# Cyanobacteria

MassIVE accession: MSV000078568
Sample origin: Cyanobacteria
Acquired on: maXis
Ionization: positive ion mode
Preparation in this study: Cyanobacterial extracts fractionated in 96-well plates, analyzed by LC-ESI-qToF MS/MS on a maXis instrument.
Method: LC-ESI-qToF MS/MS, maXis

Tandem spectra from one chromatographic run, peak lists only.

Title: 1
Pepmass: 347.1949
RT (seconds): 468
m/z  abundance
96.086  6
115.078  6
129.071  6
143.082  6
149.131  6
156.108  7
163.078  6
169.101  6
171.088  7
171.114  7
173.131  12
189.123  6
196.106  6
205.128  7
209.156  7
212.146  7
221.121  9
227.188  6
229.196  7
239.174  17
257.165  7
281.190  9
287.206  7
299.195  8
309.138  6
327.233  8
345.242  16
347.195  100

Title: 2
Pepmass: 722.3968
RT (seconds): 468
m/z  abundance
111.047  5
123.131  4
182.057  4
247.134  5
299.311  4
319.174  4
344.708  4
348.206  5
356.195  4
373.199  7
385.234  6
389.227  4
408.199  4
421.324  4
453.197  4
480.242  8
482.101  4
483.163  4
498.272  4
510.246  21
511.248  9
553.272  4
605.316  8
623.330  12
624.326  6
673.993  4
708.442  4
722.396  100

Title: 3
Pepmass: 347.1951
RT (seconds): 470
m/z  abundance
105.070  5
129.070  5
137.058  5
141.067  6
143.095  5
157.094  5
159.127  6
161.137  7
169.121  4
171.111  5
173.133  5
180.100  5
197.136  5
201.121  5
211.139  5
216.107  5
217.188  10
221.110  4
230.960  5
259.100  5
267.155  4
281.196  5
299.201  7
338.258  5
340.087  5
345.178  7
345.238  21
347.196  100

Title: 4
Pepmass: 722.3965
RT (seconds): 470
m/z  abundance
100.971  2
122.018  2
133.070  2
141.069  2
228.104  4
268.092  3
320.178  2
341.173  3
349.295  2
373.192  2
375.209  2
381.211  2
385.240  3
386.241  2
405.242  2
419.196  2
480.251  5
481.252  3
510.246  15
511.252  14
552.268  2
571.288  2
605.331  4
606.324  3
623.325  12
624.338  6
633.426  2
722.399  100

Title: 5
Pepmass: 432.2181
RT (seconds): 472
m/z  abundance
121.092  6
145.102  6
163.029  6
198.095  6
211.104  6
215.042  11
216.046  18
216.089  6
231.078  11
232.135  5
236.106  6
244.078  16
258.110  7
261.106  6
262.054  6
315.163  9
323.196  11
332.298  9
333.145  6
333.192  7
339.133  5
358.149  7
370.221  29
371.226  13
413.317  6
414.210  7
417.338  6
432.221  100

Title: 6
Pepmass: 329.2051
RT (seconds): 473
m/z  abundance
95.086  9
117.070  7
118.089  10
119.084  8
145.107  9
149.134  7
160.960  6
163.108  9
173.088  7
181.095  7
185.129  10
240.212  8
241.191  6
249.263  7
251.149  6
264.144  6
283.199  6
290.897  7
293.268  7
294.274  7
297.193  8
299.211  6
301.194  7
305.252  7
326.297  6
327.228  16
327.376  7
329.205  100

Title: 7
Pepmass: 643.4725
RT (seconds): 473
m/z  abundance
105.070  5
127.073  4
197.049  3
209.015  4
223.133  3
236.032  4
249.251  4
271.204  5
312.363  4
329.199  17
329.251  4
332.140  4
345.245  4
346.203  4
347.199  5
355.204  4
357.225  4
361.269  5
362.242  4
371.214  4
377.232  4
503.672  5
610.726  4
640.356  4
640.463  4
641.271  5
641.401  4
643.475  100

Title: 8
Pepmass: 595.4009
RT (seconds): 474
m/z  abundance
105.001  9
180.089  6
185.132  6
209.145  7
213.083  7
218.151  8
263.217  7
275.111  9
292.134  6
303.211  6
307.229  6
317.180  100
318.182  24
319.146  7
319.183  6
325.233  7
335.190  42
336.191  16
395.374  6
414.359  6
417.114  6
417.383  6
435.250  6
455.348  7
463.244  6
561.327  6
578.144  6
588.730  7

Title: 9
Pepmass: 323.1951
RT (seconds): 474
m/z  abundance
95.090  8
114.034  6
147.115  5
159.113  6
161.103  8
193.159  6
203.149  6
232.286  7
239.100  10
239.238  10
257.190  6
270.705  9
275.198  10
276.212  7
294.273  7
303.230  8
305.258  8
307.264  6
309.229  9
317.182  6
319.181  6
321.182  5
321.238  9
323.195  100

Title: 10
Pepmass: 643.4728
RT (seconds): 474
m/z  abundance
115.963  12
151.108  9
173.138  9
175.150  11
192.098  11
246.115  12
279.120  10
285.184  11
290.113  10
298.845  10
306.181  8
317.187  9
323.219  10
330.215  8
333.155  9
333.188  9
344.235  14
347.190  8
357.672  11
376.235  9
414.220  13
418.342  10
421.376  8
433.241  9
551.224  9
611.448  9
641.348  9
643.474  100

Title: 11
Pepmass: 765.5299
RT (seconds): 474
m/z  abundance
209.193  5
239.069  4
278.120  4
329.207  7
329.233  5
331.222  4
337.272  5
345.173  4
346.254  4
369.241  4
374.245  4
390.379  5
405.192  5
409.188  4
440.183  4
442.257  4
448.216  6
457.249  5
480.310  5
508.246  4
512.076  4
536.460  4
555.198  4
689.013  4
704.463  4
761.318  4
763.352  4
765.530  100

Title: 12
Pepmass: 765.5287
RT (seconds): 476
m/z  abundance
267.162  23
285.171  11
287.174  10
303.183  13
327.181  11
366.192  9
383.270  10
401.200  9
418.285  11
429.261  9
440.313  12
440.914  9
449.350  10
491.317  10
495.376  22
513.382  12
514.245  9
516.414  10
531.714  11
532.393  9
559.244  9
622.716  11
677.345  9
704.221  9
739.365  11
753.557  10
763.393  10
765.532  100

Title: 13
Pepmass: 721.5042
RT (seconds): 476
m/z  abundance
109.100  5
117.068  5
148.109  5
166.070  4
178.095  5
219.095  4
219.131  5
227.197  4
262.126  5
274.168  4
309.110  4
347.200  6
361.237  6
381.175  4
395.239  5
437.207  4
441.207  4
480.259  4
495.367  6
510.243  9
511.247  8
512.257  7
545.436  5
556.748  5
623.329  8
624.324  7
719.439  6
721.504  100

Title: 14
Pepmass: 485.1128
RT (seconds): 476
m/z  abundance
123.076  2
164.923  1
167.123  1
168.053  2
201.087  1
223.067  2
225.042  1
226.061  1
235.137  1
259.093  1
284.043  2
287.201  1
288.092  1
299.078  3
347.797  1
357.065  1
357.183  1
359.226  1
370.248  1
376.756  1
406.175  1
407.319  1
410.966  1
439.019  1
453.279  1
482.824  1
483.379  1
485.113  100

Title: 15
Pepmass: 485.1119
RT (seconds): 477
m/z  abundance
151.153  1
167.054  1
183.115  1
207.032  1
217.141  1
225.068  1
226.041  1
234.165  1
235.208  1
237.227  1
267.174  1
273.319  1
281.056  1
281.136  1
300.073  1
302.062  1
303.062  1
319.178  1
325.209  1
346.155  1
386.148  1
419.211  1
423.333  1
432.299  1
443.139  1
448.112  1
483.226  1
485.115  100

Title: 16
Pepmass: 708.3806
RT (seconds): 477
m/z  abundance
197.114  2
242.116  2
264.101  3
282.118  2
345.160  1
385.161  11
386.169  2
395.192  2
416.220  2
456.240  1
457.333  2
494.266  2
495.277  2
496.231  9
497.233  2
498.236  1
591.310  3
592.312  2
593.317  2
608.331  2
609.312  4
610.284  2
610.331  2
611.320  1
637.334  2
706.395  3
706.430  2
708.384  100

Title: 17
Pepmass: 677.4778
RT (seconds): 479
m/z  abundance
160.055  3
187.073  3
201.158  4
213.037  3
265.106  4
273.184  5
283.179  4
295.159  3
320.018  3
322.154  3
327.182  3
333.149  3
334.203  3
372.834  3
417.204  3
460.281  4
494.296  3
523.777  3
538.727  3
543.227  3
575.869  3
580.444  3
660.370  4
670.701  3
673.518  4
674.332  3
674.543  3
677.479  100

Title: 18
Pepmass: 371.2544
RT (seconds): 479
m/z  abundance
144.987  7
158.986  7
187.005  7
187.986  7
189.066  9
192.085  7
199.979  7
204.084  10
205.200  7
213.043  7
217.053  8
218.104  6
232.114  7
251.184  7
258.136  7
265.025  8
273.183  7
274.178  8
288.144  9
293.199  7
299.055  8
325.151  7
333.156  6
342.185  14
355.071  10
356.071  10
356.985  7
371.255  100

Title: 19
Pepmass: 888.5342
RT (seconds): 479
m/z  abundance
105.074  12
127.053  18
153.060  12
158.072  12
186.137  14
203.153  49
204.158  25
205.160  13
208.127  16
239.143  12
245.186  14
248.209  14
249.094  13
255.187  22
260.152  14
262.159  16
285.148  12
295.169  14
315.130  14
315.189  20
327.200  14
344.270  12
365.252  12
367.235  12
376.241  18
592.328  16
660.473  12
888.537  100

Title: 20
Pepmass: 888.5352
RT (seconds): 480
m/z  abundance
91.088  11
105.072  14
132.064  10
137.046  9
158.949  8
161.091  8
171.123  8
173.102  9
178.123  9
184.077  9
203.154  62
204.160  18
230.177  9
239.174  10
270.212  9
285.199  8
301.175  9
315.190  8
322.233  12
344.254  19
418.352  8
433.313  9
448.205  8
464.956  8
479.301  12
511.298  19
886.569  9
888.541  100

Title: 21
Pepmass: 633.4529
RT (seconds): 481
m/z  abundance
144.067  2
203.045  2
234.119  2
259.145  2
304.266  1
312.152  1
319.235  1
337.165  2
362.932  2
378.160  1
416.250  2
417.196  2
444.341  1
451.366  1
461.204  1
471.148  2
472.475  2
485.324  1
535.126  1
588.842  2
613.482  2
619.248  2
620.242  2
630.401  2
630.745  2
631.272  2
631.737  2
633.455  100

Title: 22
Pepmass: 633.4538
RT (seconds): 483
m/z  abundance
158.061  1
181.119  1
226.948  1
257.190  1
283.212  1
311.157  1
331.067  1
342.263  1
347.260  1
409.350  1
426.734  1
437.243  1
482.757  1
503.185  1
541.817  2
542.341  2
559.292  1
597.994  1
609.275  2
617.340  1
629.489  1
630.438  1
630.485  2
631.128  1
631.424  3
631.468  2
631.748  2
633.454  100

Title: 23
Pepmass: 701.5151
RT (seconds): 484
m/z  abundance
133.086  2
146.094  3
229.136  3
273.177  2
330.209  2
341.178  3
353.256  2
392.230  2
399.202  3
404.256  2
408.217  2
414.209  2
416.302  3
428.726  2
430.926  2
433.151  2
460.289  2
484.184  2
494.570  2
501.018  2
509.064  3
577.506  3
631.409  3
633.516  2
634.448  3
647.352  2
699.702  2
701.516  100

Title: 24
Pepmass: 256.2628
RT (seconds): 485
m/z  abundance
65.048  5
82.052  4
102.088  5
114.094  4
116.103  4
120.144  4
126.133  6
151.108  3
165.133  5
165.169  4
174.850  4
178.990  4
189.159  4
200.205  3
231.050  3
240.154  4
240.280  4
246.167  5
256.264  100

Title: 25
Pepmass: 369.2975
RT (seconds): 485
m/z  abundance
99.078  4
116.986  4
147.826  6
180.049  4
202.025  4
207.175  4
211.150  4
224.207  6
230.101  4
230.162  4
235.153  4
273.177  4
281.182  5
293.210  4
299.194  4
303.154  4
323.198  4
324.326  4
342.204  9
349.276  4
351.209  5
366.341  3
367.164  10
367.225  14
367.729  5
369.297  100

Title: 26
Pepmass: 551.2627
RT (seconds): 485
m/z  abundance
109.061  7
129.074  7
133.098  6
144.927  6
148.041  8
263.168  7
280.106  7
307.220  7
313.155  8
323.193  11
347.193  9
435.208  12
446.327  7
460.067  8
460.229  10
461.232  15
476.207  8
478.235  11
478.842  7
479.261  10
485.169  7
507.184  7
523.261  9
533.251  28
534.264  18
548.282  16
549.272  9
551.268  100

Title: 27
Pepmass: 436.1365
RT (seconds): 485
m/z  abundance
99.009  10
122.097  9
156.995  10
157.102  9
162.948  10
179.011  8
188.123  10
214.995  15
219.986  8
221.124  9
247.031  20
273.039  8
278.018  11
283.998  9
292.096  8
304.076  9
306.042  9
308.047  9
308.198  8
327.686  10
330.083  8
369.297  11
393.374  8
399.186  8
406.107  11
407.247  9
425.764  9
436.137  100

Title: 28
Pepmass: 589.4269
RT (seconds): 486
m/z  abundance
97.019  2
160.123  2
175.026  2
184.921  2
223.136  2
229.158  2
235.253  2
240.148  2
268.216  2
269.162  2
289.097  2
297.183  2
321.208  2
349.191  2
393.212  2
411.350  2
449.309  2
460.806  2
476.385  2
485.819  2
493.336  2
535.282  2
557.195  2
564.430  3
566.204  2
583.872  2
586.506  2
589.428  100

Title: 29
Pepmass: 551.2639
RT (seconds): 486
m/z  abundance
189.164  7
207.175  7
242.055  7
278.101  9
347.199  7
408.421  8
410.253  7
415.176  12
421.233  8
428.117  8
432.183  9
433.222  7
435.217  7
451.236  12
451.263  11
463.215  16
473.222  8
474.259  9
477.278  9
483.164  12
484.175  8
512.172  7
525.272  8
533.257  20
545.293  8
549.316  9
549.386  10
551.266  100

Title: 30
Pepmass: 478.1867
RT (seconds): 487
m/z  abundance
145.090  6
159.089  6
169.196  7
174.090  5
259.132  6
263.136  6
279.194  7
289.232  7
347.200  6
366.248  6
367.241  6
368.210  5
369.295  5
384.187  5
399.254  5
406.264  10
411.260  7
431.188  6
442.203  6
458.694  8
460.395  8
478.188  100

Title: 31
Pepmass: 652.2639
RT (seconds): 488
m/z  abundance
136.081  9
221.136  9
222.984  9
233.155  9
253.156  8
254.145  9
276.089  8
286.315  7
291.162  7
298.124  8
329.222  9
342.208  10
347.199  16
347.916  9
379.923  9
435.175  8
465.209  8
469.304  8
488.657  8
493.278  9
498.908  7
512.244  8
521.225  8
599.392  7
647.514  8
648.745  8
649.437  10
652.269  100

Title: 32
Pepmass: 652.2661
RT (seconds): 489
m/z  abundance
128.958  7
158.961  6
167.064  6
227.203  5
231.065  9
264.134  5
277.188  6
299.194  6
302.186  6
323.162  5
341.255  6
343.169  6
353.129  6
372.173  5
397.200  5
411.362  10
415.279  7
425.279  5
430.912  5
432.232  6
487.491  6
523.412  6
569.490  5
613.419  15
621.932  8
649.277  5
649.417  7
652.269  100

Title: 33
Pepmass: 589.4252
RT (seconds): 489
m/z  abundance
120.080  5
135.054  4
147.115  4
159.114  4
166.134  5
201.129  5
204.815  6
257.193  4
259.244  4
266.248  4
275.273  4
287.323  7
393.350  4
402.865  4
411.361  100
412.367  32
413.367  10
421.201  4
429.378  17
429.460  4
430.378  6
459.333  4
476.784  4
480.167  6
501.699  4
527.349  4
571.259  4
589.429  26

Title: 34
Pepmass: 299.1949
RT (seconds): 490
m/z  abundance
148.126  7
149.131  5
153.124  7
154.989  5
166.060  7
177.160  5
181.154  8
186.168  6
189.167  5
201.130  5
215.038  6
220.220  12
221.216  5
224.201  7
233.158  5
237.222  8
238.225  11
239.236  6
243.130  6
256.234  13
257.248  5
258.121  5
283.273  6
287.128  5
297.235  5
299.196  100

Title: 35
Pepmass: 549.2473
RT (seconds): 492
m/z  abundance
155.098  6
293.178  44
294.185  10
299.197  100
311.191  49
312.193  14
321.234  6
323.274  7
323.693  6
324.162  5
329.201  14
330.200  10
401.326  6
404.278  6
406.221  6
433.208  11
461.203  8
477.219  6
493.258  15
494.262  7
503.232  6
521.254  23
522.261  7
546.406  13
546.815  6
547.301  6
547.395  31
549.252  36

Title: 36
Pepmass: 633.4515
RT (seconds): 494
m/z  abundance
158.072  9
177.092  8
186.181  11
299.193  13
307.216  8
332.271  8
337.274  8
345.187  9
346.170  9
349.217  9
357.203  8
363.239  11
382.298  8
385.261  10
389.177  12
391.171  9
423.218  8
468.826  8
508.234  8
537.259  9
551.427  8
556.359  8
584.229  9
614.496  8
630.274  8
631.296  10
631.420  9
633.454  100

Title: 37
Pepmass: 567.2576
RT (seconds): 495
m/z  abundance
143.019  4
203.138  6
214.166  4
235.144  4
237.227  5
263.159  4
317.183  4
323.137  5
341.185  5
389.221  4
435.218  5
460.234  7
476.217  10
477.270  11
479.194  4
479.249  5
489.211  5
495.281  6
521.260  9
523.274  11
524.272  7
535.236  4
538.251  8
539.262  11
540.274  6
549.252  15
550.259  10
567.263  100

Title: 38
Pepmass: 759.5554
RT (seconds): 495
m/z  abundance
165.082  6
181.089  5
189.087  8
237.150  6
247.166  6
322.240  6
324.251  6
325.223  6
372.262  6
373.207  12
387.257  6
409.346  8
433.246  6
449.343  6
479.278  8
514.300  6
524.091  6
531.301  6
551.197  6
577.580  7
617.116  6
659.162  7
661.015  8
677.180  12
677.403  7
709.884  6
714.442  6
759.559  100

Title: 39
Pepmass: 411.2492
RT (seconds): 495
m/z  abundance
130.075  26
156.064  27
160.080  28
172.997  23
192.069  29
193.083  24
205.085  100
211.153  24
213.124  24
217.100  26
244.146  25
245.111  26
246.190  26
265.047  23
273.226  24
282.131  23
284.228  24
294.182  26
299.195  37
308.228  28
317.169  26
327.311  22
329.255  36
347.189  29
381.162  27
393.236  50
395.247  24
409.193  24

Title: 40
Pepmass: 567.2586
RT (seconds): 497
m/z  abundance
109.063  5
125.098  6
158.969  5
239.159  6
286.308  5
308.237  5
346.196  5
376.159  5
393.213  6
421.209  6
434.229  5
448.276  6
462.299  5
465.224  8
477.209  8
494.261  8
495.279  11
497.323  5
509.228  5
521.257  5
523.265  15
524.281  9
538.265  6
539.266  6
540.266  6
549.247  16
563.457  5
567.259  100

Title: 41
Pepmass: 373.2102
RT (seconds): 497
m/z  abundance
109.105  9
122.060  8
127.112  8
131.077  8
153.141  8
154.071  10
159.069  7
175.061  7
180.050  9
183.115  7
186.135  9
193.052  7
212.202  8
220.081  8
232.120  9
302.280  8
307.227  100
308.223  25
311.238  8
324.178  7
342.191  11
355.201  8
359.717  8
361.164  8
371.168  12
371.256  23
371.299  16
373.214  58

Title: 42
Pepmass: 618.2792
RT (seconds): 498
m/z  abundance
135.081  8
161.132  9
165.123  6
166.997  6
175.071  7
205.118  6
252.960  6
277.175  6
296.943  6
299.246  7
307.226  22
308.226  7
332.234  8
336.251  7
337.117  6
367.194  7
392.183  7
457.339  6
460.247  9
484.420  6
486.872  6
504.320  7
515.687  6
529.326  6
588.899  7
615.415  13
616.425  23
618.281  100

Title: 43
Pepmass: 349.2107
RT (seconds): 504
m/z  abundance
91.054  4
96.094  4
99.009  4
105.070  4
119.090  4
127.112  4
135.080  4
151.099  4
157.102  6
157.140  4
163.113  4
163.154  4
174.138  4
177.094  4
189.117  4
207.108  5
235.122  4
259.208  4
289.141  4
301.211  4
303.229  4
305.218  4
309.145  4
319.747  4
329.259  5
346.244  11
347.255  9
349.212  100

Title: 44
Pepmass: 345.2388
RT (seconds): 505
m/z  abundance
107.083  8
127.071  8
132.080  9
151.091  9
157.105  10
161.096  9
161.207  8
163.146  5
185.097  8
189.159  9
207.144  11
211.069  8
224.207  7
301.211  14
329.241  8
343.196  20
343.277  8
345.239  100

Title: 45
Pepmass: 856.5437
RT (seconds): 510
m/z  abundance
100.073  6
105.069  6
143.085  6
147.117  12
152.058  5
156.088  5
203.152  26
204.159  8
215.113  5
245.130  5
269.203  8
281.132  5
292.177  6
338.225  5
344.260  8
348.208  6
376.226  18
377.236  6
411.280  5
417.324  7
418.330  6
480.306  6
599.440  6
665.092  6
853.550  6
854.376  6
854.546  7
856.543  100

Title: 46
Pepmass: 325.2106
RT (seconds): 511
m/z  abundance
91.056  2
97.944  2
107.085  2
135.117  2
147.115  2
152.905  2
165.133  2
179.137  2
197.149  2
239.870  2
241.204  2
243.245  2
244.146  2
245.067  2
261.141  2
263.237  2
264.239  2
275.884  2
277.217  3
280.209  2
283.209  2
287.283  2
299.897  2
320.196  2
323.270  3
323.311  3
323.370  2
325.212  100

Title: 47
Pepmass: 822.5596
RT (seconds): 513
m/z  abundance
117.074  6
117.089  7
128.959  8
169.169  17
170.160  5
170.186  7
172.124  6
196.189  6
235.219  7
262.165  7
269.117  6
293.043  6
298.936  6
313.278  10
322.175  6
376.234  8
383.341  6
445.326  7
475.308  6
555.303  6
660.907  7
679.752  6
758.457  6
783.301  6
819.479  6
820.023  6
820.582  7
822.561  100

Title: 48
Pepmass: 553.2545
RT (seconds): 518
m/z  abundance
171.119  5
180.041  7
191.148  7
200.145  5
226.957  10
249.153  7
254.129  5
259.132  5
274.224  5
280.152  7
319.299  6
383.259  8
419.175  8
419.320  6
472.743  6
477.197  5
485.174  7
488.124  5
526.134  5
537.402  5
539.753  7
540.683  5
543.268  6
550.856  6
551.248  8
551.436  6
551.471  11
553.257  100

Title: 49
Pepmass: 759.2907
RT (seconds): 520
m/z  abundance
159.099  7
161.093  6
184.085  6
188.119  6
233.072  6
284.126  6
311.121  6
335.251  6
377.181  6
385.232  8
386.260  6
429.195  7
431.259  7
456.921  7
461.271  6
481.244  6
508.165  7
524.350  8
546.184  6
578.827  6
611.283  6
691.470  6
736.494  6
738.391  7
741.439  8
745.275  7
755.394  6
759.290  100

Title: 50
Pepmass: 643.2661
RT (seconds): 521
m/z  abundance
119.049  8
135.080  38
135.114  8
251.141  44
251.180  8
252.145  13
253.149  8
264.131  7
275.203  8
295.133  16
299.207  8
321.211  7
338.165  7
344.135  8
345.187  14
346.189  9
360.247  9
461.245  10
494.237  8
525.403  7
549.224  100
550.231  38
567.240  8
572.857  8
600.273  8
627.487  8
641.412  10
643.264  36

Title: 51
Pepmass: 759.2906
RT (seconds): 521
m/z  abundance
177.167  3
198.176  3
205.102  3
241.128  3
275.189  3
301.189  3
312.182  3
314.281  3
329.691  3
340.173  3
345.199  3
390.260  3
392.232  4
409.342  3
444.733  3
461.308  3
487.098  3
533.269  3
557.455  3
570.187  3
598.391  3
603.685  3
621.145  3
630.586  3
712.374  3
753.836  4
756.328  4
759.290  100
